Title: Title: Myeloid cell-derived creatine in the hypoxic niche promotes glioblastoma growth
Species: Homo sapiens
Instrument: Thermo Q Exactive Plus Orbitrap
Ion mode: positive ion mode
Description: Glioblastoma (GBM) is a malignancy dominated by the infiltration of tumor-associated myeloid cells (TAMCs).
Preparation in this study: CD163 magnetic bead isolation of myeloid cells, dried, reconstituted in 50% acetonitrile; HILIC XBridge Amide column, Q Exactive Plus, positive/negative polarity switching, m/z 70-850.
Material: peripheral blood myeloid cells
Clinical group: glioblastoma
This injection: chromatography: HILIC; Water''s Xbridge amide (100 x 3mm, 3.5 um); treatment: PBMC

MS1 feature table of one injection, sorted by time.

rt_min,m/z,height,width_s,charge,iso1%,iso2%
15.54,416.3732,9.7e3,16,-,-,-
15.58,310.8286,4.7e4,187,-,-,-
15.58,67.0292,2.0e4,139,-,-,-
15.61,316.9106,2.2e4,32,-,-,-
15.61,245.2465,1.5e4,18,-,-,-
15.61,163.0864,1.5e4,14,-,-,-
15.64,164.1281,1.1e4,32,-,-,-
15.68,176.1393,1.9e4,46,-,-,-
15.68,301.2594,1.5e4,20,-,-,-
15.68,262.0507,1.2e4,24,-,-,-
15.68,270.8105,9.8e3,18,-,-,-
15.71,705.0288,1.8e5,10,3,125,-
15.71,345.2310,1.8e4,147,-,-,-
15.71,266.1517,1.3e4,14,-,-,-
15.71,312.8267,1.2e4,14,-,-,-
15.74,129.1386,1.9e5,78,-,-,-
15.74,254.8365,1.8e4,189,-,-,-
15.74,102.0662,1.7e4,64,-,-,-
15.74,164.0818,1.6e4,20,-,-,-
15.74,274.8552,1.4e4,24,-,-,-
15.74,138.0663,1.3e4,42,-,-,-
15.74,143.1179,1.2e4,24,-,-,-
15.78,372.8316,1.6e4,149,-,-,-
15.78,118.0884,1.4e4,58,-,-,-
15.78,114.1106,1.3e4,14,-,-,-
15.78,405.2093,1.3e4,24,-,-,-
15.78,545.9594,1.2e4,14,-,-,-
15.81,118.0766,1.3e4,18,-,-,-
15.81,182.9020,1.1e4,22,-,-,-
15.81,126.0743,9.5e3,14,-,-,-
15.85,154.0934,2.9e4,34,-,-,-
15.85,174.1488,1.4e4,44,-,-,-
15.85,230.2113,1.4e4,52,-,-,-
15.88,216.8806,2.6e4,113,-,-,-
15.88,352.8131,2.3e4,131,-,-,-
15.88,173.0784,1.8e4,10,-,-,-
15.88,154.8803,1.7e4,22,-,-,-
15.88,206.0274,1.4e4,90,-,-,-
15.88,182.0811,1.4e4,30,-,-,-
15.88,207.1128,1.3e4,30,-,-,-
